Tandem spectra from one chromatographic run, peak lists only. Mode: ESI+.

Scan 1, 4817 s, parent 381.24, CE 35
MZ	int
216.9032	3
251.2760	5
294.1552	3
314.3134	7
319.2992	9
323.1775	2
335.6536	4
339.8657	5
363.2782	100

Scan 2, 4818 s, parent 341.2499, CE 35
MZ	int
148.9923	2
305.1943	3
323.2774	100

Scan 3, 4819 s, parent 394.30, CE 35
MZ	int
119.1326	7
161.0369	12
169.1313	3
182.9931	4
206.9438	21
214.2327	5
219.0316	5
235.0452	20
243.1896	4
257.8304	12
269.1963	3
270.7389	6
291.2549	5
309.3313	4
311.3698	19
323.3441	16
335.8475	3
341.3456	23
344.7226	4
345.3243	10
346.7809	14
347.7587	4
353.3461	21
358.4328	5
366.3536	3
376.1393	100
377.3019	89
385.3864	22

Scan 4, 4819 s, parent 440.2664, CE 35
MZ	int
132.8845	4
145.0486	6
151.0832	6
161.0597	13
170.8551	5
179.0043	10
187.1518	7
190.8701	61
233.1516	5
252.1393	3
254.1204	15
269.2066	22
274.9148	9
297.2779	19
303.2828	6
331.8577	9
339.3809	25
347.7830	5
348.9788	17
350.2832	5
351.3649	23
353.6512	12
366.0915	8
380.4156	15
381.0486	5
386.8902	23
390.9820	11
394.0680	39
395.8002	24
404.1049	26
405.1960	37
406.3965	6
417.2541	13
422.3305	100
423.2758	10
431.0869	11

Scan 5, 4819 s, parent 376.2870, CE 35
MZ	int
118.9061	4
122.1266	7
122.9118	5
125.0677	3
128.0293	5
129.0109	4
132.9887	3
134.8752	29
135.8786	4
141.1857	10
144.9153	37
147.0741	5
156.0460	4
173.1188	7
185.0818	5
206.8705	3
228.2028	13
239.1260	8
264.9944	4
274.2358	6
279.1523	8
288.7585	11
301.1782	8
304.0280	8
310.2533	3
315.0707	5
327.3370	4
329.9319	5
332.3952	32
336.9684	8
343.2380	32
344.2968	15
347.6770	8
360.0910	100
361.1011	59
369.3637	17

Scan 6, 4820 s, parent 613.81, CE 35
MZ	int
197.1812	7
212.0797	15
249.1287	11
259.0013	46
299.8928	13
313.8970	38
353.2214	11
354.9174	12
356.4328	19
357.1801	30
381.3455	12
397.3909	11
433.0624	53
447.1437	10
448.2045	17
477.2214	47
482.2023	40
492.3467	11
529.9990	14
566.9410	7
568.1862	6
569.2941	9
595.2261	45
596.0884	100
597.5710	12
609.5087	43

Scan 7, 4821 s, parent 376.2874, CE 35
MZ	int
168.8387	2
178.0620	3
196.9657	4
209.1451	6
221.1580	5
235.2142	2
239.0130	3
240.9274	2
243.1054	5
255.2405	3
270.9417	8
272.3120	6
280.1956	11
284.2528	4
286.8534	8
288.1510	3
314.1971	3
327.2259	21
331.0046	4
332.1201	3
341.2295	55
345.3338	5
357.8493	35
358.9016	100

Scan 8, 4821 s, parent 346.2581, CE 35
MZ	int
146.9534	33
153.0536	35
154.9075	40
165.1305	22
166.0600	12
182.9886	26
195.2370	26
197.1112	50
198.9333	17
201.2017	15
206.8944	27
211.2188	30
217.2068	31
225.1073	20
227.1399	34
233.2323	26
237.2397	20
238.9433	12
247.1206	13
247.7547	55
249.9575	32
253.1809	41
255.3102	18
257.1574	16
261.0887	15
262.0483	15
275.1659	64
279.2428	26
283.1514	14
293.2851	50
297.1004	100
300.2415	13
304.3071	34
309.9895	52
310.9193	47
314.9748	54

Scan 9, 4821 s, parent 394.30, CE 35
MZ	int
128.1217	7
135.0458	3
156.9543	5
171.0412	4
188.8675	4
211.2491	5
213.8161	23
237.1154	13
245.1012	13
316.3619	6
331.1824	7
341.3563	97
345.3150	66
351.9704	9
353.2610	5
356.2867	17
358.1339	14
361.3997	7
363.4109	24
376.4015	100
377.2557	82

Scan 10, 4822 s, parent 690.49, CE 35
MZ	int
362.1871	27
458.1083	13
509.4542	5
555.2656	28
569.1760	21
598.0501	7
618.5421	24
623.1813	13
626.8376	7
652.1699	10
669.8108	9
672.1636	100

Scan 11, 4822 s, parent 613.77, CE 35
MZ	int
238.2442	10
251.2944	7
256.1154	63
401.3724	15
419.9625	30
423.3898	5
495.8329	17
498.7147	6
567.2121	13
569.2117	52
587.2372	34
589.6733	26
592.0867	63
594.3458	19
595.3942	33
596.3477	100

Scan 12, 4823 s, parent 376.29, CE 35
MZ	int
133.0780	3
139.0131	3
155.0412	3
158.9536	6
163.0491	2
178.9730	11
197.0514	2
204.2168	2
208.9334	6
224.8169	16
262.1852	3
264.0711	7
271.0264	18
276.3446	4
279.9782	3
288.2595	7
297.3477	16
302.1773	3
309.1909	14
313.1751	5
317.3151	8
326.8463	39
327.7291	7
330.2369	25
331.3679	7
340.0204	13
341.2859	100
341.9161	15
343.3067	3
345.0794	16
357.7393	21
359.1919	86

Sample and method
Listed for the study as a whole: food metagenome, blank sample
Mass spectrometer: LTQ-FT (Thermo Fisher Scientific)
Run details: organism: food metagenome; food: Yogurt
Data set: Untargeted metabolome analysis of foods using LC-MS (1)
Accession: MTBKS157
